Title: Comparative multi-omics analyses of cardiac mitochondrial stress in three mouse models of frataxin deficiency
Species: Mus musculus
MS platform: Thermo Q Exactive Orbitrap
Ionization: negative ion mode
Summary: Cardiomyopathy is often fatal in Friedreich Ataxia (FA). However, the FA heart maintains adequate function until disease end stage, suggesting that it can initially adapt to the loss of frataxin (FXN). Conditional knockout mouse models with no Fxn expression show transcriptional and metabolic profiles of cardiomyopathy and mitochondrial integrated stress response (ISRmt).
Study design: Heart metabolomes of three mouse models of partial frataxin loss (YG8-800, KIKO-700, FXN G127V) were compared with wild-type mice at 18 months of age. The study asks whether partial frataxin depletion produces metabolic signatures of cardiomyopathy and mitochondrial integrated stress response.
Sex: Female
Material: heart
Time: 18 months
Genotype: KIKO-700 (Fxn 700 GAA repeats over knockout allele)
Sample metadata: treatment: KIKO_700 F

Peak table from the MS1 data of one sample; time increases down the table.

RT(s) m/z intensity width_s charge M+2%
664 86.516 1.3e5 6 - -
664 384.030 5.5e4 7 - -
664 89.007 3.5e4 28 - -
664 168.066 2.6e4 10 - -
664 190.026 2.2e4 7 - -
664 346.009 2.0e4 12 - -
665 556.093 6.6e4 13 - -
665 542.114 5.1e4 18 - -
665 346.021 4.7e4 11 - -
665 356.103 3.8e4 17 - -
665 508.072 3.4e4 5 - -
665 77.128 3.4e4 6 - -
665 234.098 2.5e4 43 - -
665 250.144 1.2e4 10 - -
666 346.084 1.4e5 12 - -
666 73.793 1.1e5 14 - -
666 712.091 2.5e4 6 - -
668 77.015 9.0e4 10 - -
668 117.039 4.2e4 30 - -
668 134.025 3.9e4 154 - -
668 146.013 2.6e4 30 - -
668 191.035 2.4e4 10 - -
668 196.025 2.1e4 18 - -
668 345.177 2.1e4 6 - -
669 78.958 1.0e5 11 - -
669 218.035 8.3e4 11 - -
669 249.055 8.1e4 16 - -
669 78.957 8.0e4 6 - -
669 73.905 5.5e4 8 - -
669 154.026 4.3e4 11 - -
669 187.097 4.0e4 55 - -
669 664.175 3.9e4 12 - -
669 78.959 3.8e4 15 - -
669 77.128 3.6e4 6 - -
669 179.997 3.1e4 17 - -
669 128.046 2.8e4 44 - -
669 111.028 2.4e4 6 - -
669 437.074 1.3e4 12 - -
669 97.041 1.3e4 10 - -
670 445.981 1.3e5 13 1 -
670 272.045 7.3e4 18 - -
670 504.045 3.4e4 10 - -
670 121.041 3.0e4 11 - -
670 596.117 2.8e4 10 - -
670 196.061 2.3e4 98 - -
671 876.184 5.8e4 10 1 -
671 157.062 3.2e4 19 - -
671 220.032 2.8e4 8 - -
671 420.549 2.8e4 12 - -
671 181.091 2.6e4 19 - -
671 181.025 2.4e4 16 - -
671 151.026 2.3e4 12 - -
671 153.067 2.0e4 12 - -
671 241.217 1.7e4 17 - -
671 633.123 1.7e4 10 - -
671 113.026 1.6e4 8 - -
672 332.045 9.0e4 14 - -
672 346.219 3.5e4 6 - -
674 128.031 4.1e4 23 - -
674 189.030 3.4e4 121 - -
674 205.035 3.0e4 13 - -
674 128.072 2.1e4 13 - -
675 341.109 6.7e4 21 - -
675 228.064 3.7e4 11 - -
675 233.154 3.7e4 24 - -
675 112.056 2.6e4 19 - -
675 256.236 2.0e4 16 - -
675 175.051 1.8e4 10 - -
675 194.046 1.7e4 22 - -
675 122.985 1.7e4 8 - -
676 377.113 9.1e4 13 - -
676 72.574 7.9e4 10 - -
676 243.098 4.2e4 16 - -
676 72.573 3.2e4 10 - -
676 170.082 1.9e4 13 - -
676 190.051 1.7e4 22 - -
676 429.049 1.4e4 13 - -
677 306.062 1.1e5 10 - -
677 489.142 4.7e4 13 - -
677 836.204 3.5e4 9 - -
677 113.989 2.2e4 12 - -
677 163.061 1.9e4 21 - -
677 201.113 1.5e4 9 - -
677 149.010 1.5e4 10 - -
678 135.050 8.5e4 183 - -
678 671.156 5.8e4 13 - -
678 960.222 5.4e4 10 1 -
678 321.087 5.1e4 18 - -
678 401.130 4.1e4 16 - -
678 288.066 3.9e4 16 - -
678 94.980 3.9e4 23 - -
678 983.204 2.4e4 7 - -
678 185.118 2.3e4 15 - -
678 145.087 1.9e4 15 - -
678 172.098 1.8e4 24 - -
678 643.116 1.5e4 9 - -
680 272.089 1.1e5 16 - -
680 498.103 6.4e4 13 - -
680 76.521 5.4e4 13 - -
680 796.225 3.5e4 7 - -
680 404.043 3.4e4 6 - -
680 169.087 2.9e4 16 - -
680 163.004 2.6e4 12 - -
680 318.076 2.3e4 11 - -
680 119.025 1.7e4 12 - -
680 85.004 1.4e4 18 - -
681 675.121 1.1e5 16 1 -
681 106.005 9.7e4 223 - -
681 202.026 3.9e4 49 - -
681 182.009 2.4e4 13 - -
681 112.047 2.3e4 13 - -
681 168.005 2.2e4 15 - -
681 190.026 2.0e4 18 - -
681 163.051 1.9e4 21 - -
681 186.041 1.8e4 12 - -
681 169.025 1.8e4 11 - -
681 191.010 1.4e4 15 - -
682 982.202 4.3e4 10 - -
682 657.123 3.2e4 7 - -
682 166.054 1.5e4 11 - -
683 631.177 6.7e4 10 1 -
683 406.001 5.4e4 11 - -
683 180.066 2.4e4 19 - -
683 403.060 2.4e4 15 - -
683 116.043 1.5e4 9 - -
683 173.118 1.5e4 11 - -
685 356.059 1.0e5 16 - -
685 404.055 4.1e4 19 - -
685 174.017 3.0e4 11 - -
685 278.034 2.4e4 10 - -
685 388.099 2.3e4 8 - -
685 109.000 2.1e4 9 - -
685 193.062 1.6e4 12 - -
686 146.026 7.0e4 15 - -
686 87.045 5.7e4 16 - -
686 503.112 4.7e4 7 - -
686 334.071 4.5e4 10 - -
686 491.076 4.4e4 7 - -
686 268.086 3.6e4 11 - -
686 122.976 3.6e4 7 - -
686 204.004 2.9e4 17 - -
686 697.102 2.4e4 10 - -
686 171.041 1.6e4 12 - -
687 475.112 1.1e5 12 - -
687 488.162 5.5e4 8 - -
687 124.051 4.5e4 29 - -
687 329.062 4.1e4 16 - -
687 329.112 2.9e4 8 - -
687 161.024 2.9e4 17 - -
687 678.108 2.0e4 11 - -
688 244.014 8.1e4 16 - -
688 497.094 6.9e4 10 - -
688 335.065 6.1e4 11 - -
688 141.019 5.7e4 23 - -
688 338.066 5.4e4 15 - -
688 146.029 4.0e4 15 - -
688 160.040 3.5e4 45 - -
688 204.030 3.4e4 28 - -
688 138.982 2.7e4 28 - -
688 232.082 2.5e4 15 - -
688 453.136 2.2e4 6 - -
688 112.012 1.3e4 15 - -
689 128.039 6.3e4 27 - -
689 145.805 6.0e4 10 - -
689 413.080 5.8e4 15 - -
689 138.031 5.7e4 81 - -
689 228.036 5.2e4 17 - -
689 146.289 5.1e4 10 - -
689 293.042 4.7e4 12 - -
689 139.051 4.3e4 75 - -
689 593.143 4.1e4 13 - -
689 173.045 3.8e4 63 - -
689 486.091 3.6e4 7 - -
689 162.031 3.4e4 69 - -
689 141.056 3.3e4 24 - -
689 247.093 3.1e4 11 - -
689 246.971 1.2e4 10 - -
691 515.091 1.4e5 15 1 -
691 128.040 8.2e4 38 - -
691 317.057 6.1e4 12 - -
691 139.003 5.4e4 93 - -
691 266.005 5.0e4 13 - -
691 145.618 4.1e4 8 - -
691 129.032 3.7e4 21 - -
691 165.067 3.6e4 22 - -
691 146.475 3.5e4 8 - -
691 343.091 3.0e4 8 - -
691 155.010 2.7e4 32 - -
691 156.001 2.4e4 18 - -
691 211.001 2.3e4 15 - -
692 201.981 5.6e4 13 - -
692 86.025 5.3e4 411 - -
692 193.035 5.2e4 16 - -
692 152.002 4.6e4 13 - -
692 484.116 4.5e4 10 - -
692 478.099 4.4e4 11 - -
692 423.030 3.2e4 31 - -
692 151.998 3.2e4 65 - -
692 185.057 3.1e4 13 - -
692 464.109 3.0e4 8 - -
692 506.097 2.8e4 7 - -
693 245.971 1.4e5 15 - -
693 96.009 7.6e4 418 - -
693 331.055 4.9e4 11 - -
693 353.027 4.6e4 10 - -
693 455.096 3.9e4 8 - -
693 500.081 3.7e4 7 - -
693 359.045 3.7e4 8 - -
693 89.021 3.7e4 38 - -
693 537.072 3.2e4 11 - -
693 216.087 2.5e4 55 - -
693 280.103 2.5e4 12 - -
693 137.011 2.2e4 19 - -
694 331.046 1.4e5 13 - -
694 183.971 1.0e5 15 - -
694 244.022 9.5e4 13 - -
694 682.127 7.7e4 13 - -
694 157.050 6.3e4 121 - -
694 159.030 4.2e4 60 - -
694 257.176 4.2e4 139 - -
694 185.082 3.9e4 152 - -
694 151.061 3.8e4 85 - -
694 337.050 3.8e4 13 - -
694 99.045 3.8e4 32 - -
694 126.003 3.2e4 15 - -
694 357.134 2.8e4 10 - -
694 155.071 2.5e4 36 - -
694 162.056 2.4e4 29 - -
694 135.056 2.2e4 8 - -
695 133.999 8.0e4 256 - -
695 302.055 6.5e4 13 - -
695 416.141 6.4e4 8 - -
695 158.046 6.2e4 413 - -
695 163.015 4.8e4 81 - -
695 128.074 3.9e4 16 - -
695 227.201 2.3e4 55 - -
697 634.152 1.1e5 9 - -
697 656.134 3.5e4 5 - -
697 626.603 3.5e4 9 - -
697 139.999 2.9e4 47 - -
697 181.062 2.9e4 16 - -
697 128.042 2.9e4 22 - -
697 203.067 2.1e4 12 - -
697 139.023 1.6e4 10 - -
698 557.080 7.5e4 12 - -
698 170.046 7.4e4 419 - -
698 788.088 7.2e4 15 - -
698 167.046 5.6e4 418 - -
698 100.040 3.9e4 379 - -
698 144.006 2.5e4 29 - -
698 327.114 1.6e4 6 - -
699 160.061 1.0e5 13 - -
699 323.047 7.9e4 6 - -
699 143.071 7.0e4 417 - -
699 123.902 6.2e4 105 - -
699 252.055 5.1e4 15 - -
699 263.035 2.4e4 54 - -
699 148.015 2.2e4 51 - -
699 834.161 1.8e4 10 - -
700 135.031 5.8e4 48 - -
700 294.083 5.2e4 10 - -
700 139.040 3.2e4 29 - -
700 363.098 2.6e4 11 - -
700 169.025 1.7e4 28 - -
702 456.085 3.8e4 5 - -
702 450.068 3.7e4 5 - -
702 301.052 3.4e4 6 - -
702 259.057 2.9e4 12 - -
702 156.001 2.3e4 33 - -
702 523.076 2.2e4 7 - -
702 145.040 1.9e4 14 - -
702 455.085 1.9e4 9 - -
702 175.051 1.8e4 11 - -
703 487.100 1.2e5 11 1 -
703 267.072 1.1e5 15 - -
703 501.075 9.0e4 15 1 -
703 479.093 7.7e4 15 - -
703 642.119 7.7e4 9 - -
703 661.127 4.8e4 12 - -
703 428.026 2.6e4 9 - -
703 146.013 2.3e4 53 - -
703 181.025 2.3e4 10 - -
703 472.049 2.3e4 5 - -
703 193.024 2.2e4 11 - -
703 162.077 2.1e4 16 - -
704 229.998 6.8e4 18 - -
704 253.050 6.0e4 12 - -
704 402.125 5.5e4 11 - -
704 154.025 4.6e4 18 - -
704 131.823 3.3e4 11 - -
704 132.239 3.0e4 9 - -
704 169.087 2.3e4 356 - -
704 144.038 2.2e4 20 - -
704 172.098 2.1e4 54 - -
704 89.002 1.6e4 43 - -
704 185.045 1.4e4 14 - -
705 110.985 9.9e4 14 - -
705 115.921 7.3e4 15 - -
705 143.976 7.2e4 15 - -
705 458.033 4.4e4 11 - -
705 230.007 4.1e4 16 - -
705 461.096 2.8e4 15 - -
705 168.066 2.6e4 23 - -
705 343.118 2.6e4 14 - -
705 420.074 2.5e4 10 - -
705 180.066 2.5e4 71 - -
705 483.077 2.5e4 13 - -
705 269.088 2.5e4 22 - -
705 190.026 2.2e4 238 - -
705 180.041 2.0e4 20 - -
705 213.017 2.0e4 11 - -
705 132.399 1.7e4 7 - -
705 153.056 1.4e4 6 - -
707 231.955 1.2e5 15 - -
707 436.052 1.0e5 11 - -
707 303.023 4.7e4 13 - -
707 444.045 2.9e4 9 - -
707 111.045 2.0e4 30 - -
707 119.039 2.0e4 20 - -
708 132.040 5.2e4 14 - -
708 140.046 4.5e4 244 - -
708 94.980 4.4e4 28 - -
708 89.021 3.0e4 16 - -
708 112.023 3.0e4 118 - -
708 480.015 2.2e4 8 - -
708 403.555 2.0e4 11 - -
708 112.047 1.9e4 16 - -
708 163.061 1.9e4 23 - -
708 131.663 1.8e4 11 - -
708 153.067 1.7e4 13 - -
709 132.071 1.1e5 14 - -
709 274.104 8.3e4 13 - -
709 289.026 7.3e4 13 - -
709 265.067 7.2e4 13 - -
709 464.051 3.4e4 11 - -
709 89.027 3.3e4 16 - -
709 303.015 3.3e4 11 - -
709 132.041 2.8e4 14 - -
709 118.041 2.1e4 53 - -
709 247.971 2.0e4 14 - -
709 217.083 1.9e4 6 - -
709 243.062 1.9e4 13 - -
709 119.025 1.8e4 17 - -
709 201.113 1.7e4 6 - -
709 152.071 1.6e4 10 - -
710 214.033 1.4e5 18 - -
710 304.078 1.4e5 15 - -
710 309.031 1.2e5 14 - -
710 251.989 5.4e4 15 - -
710 331.013 4.9e4 13 - -
710 279.026 4.3e4 16 - -
710 380.086 3.8e4 9 - -
710 218.006 3.0e4 80 - -
710 656.093 2.0e4 10 - -
710 110.001 1.8e4 6 - -
710 442.056 1.8e4 9 - -
710 190.051 1.8e4 26 - -
710 464.037 1.4e4 8 - -
712 188.056 1.3e5 13 - -
712 214.021 4.3e4 16 - -
712 324.996 3.2e4 11 - -
712 309.019 2.9e4 13 - -
712 402.068 2.8e4 9 - -
712 136.891 2.2e4 14 - -
712 181.091 2.2e4 28 - -
712 129.970 2.0e4 20 - -
712 149.035 1.8e4 30 - -
712 114.030 1.7e4 10 - -
712 139.023 1.6e4 10 - -
713 134.894 6.6e4 30 - -
713 261.073 5.1e4 11 - -
713 217.007 4.8e4 15 - -
713 150.001 4.1e4 41 - -
713 189.989 3.0e4 14 - -
713 168.005 1.9e4 14 - -
714 194.906 9.8e4 13 - -
714 236.015 9.3e4 8 - -
714 225.061 8.1e4 18 - -
714 203.023 5.1e4 87 - -
714 116.972 3.8e4 15 - -
714 308.098 2.3e4 8 - -
714 203.067 1.9e4 5 - -
714 137.967 1.6e4 52 - -
714 239.140 1.5e4 6 - -
714 195.906 1.4e4 5 - -
714 136.015 1.3e4 11 - -
715 326.026 1.3e5 6 - -
715 217.030 9.8e4 6 - -
715 116.928 7.4e4 14 - -
715 242.052 5.5e4 5 - -
715 230.022 5.3e4 13 - -
715 162.041 3.5e4 19 - -
715 278.981 2.7e4 8 - -
715 540.052 2.5e4 13 - -
715 223.020 2.2e4 5 - -
715 273.038 2.0e4 10 - -
717 200.056 1.0e5 10 - -
717 212.962 5.9e4 10 - -
717 357.104 5.8e4 11 - -
717 419.063 3.0e4 9 - -
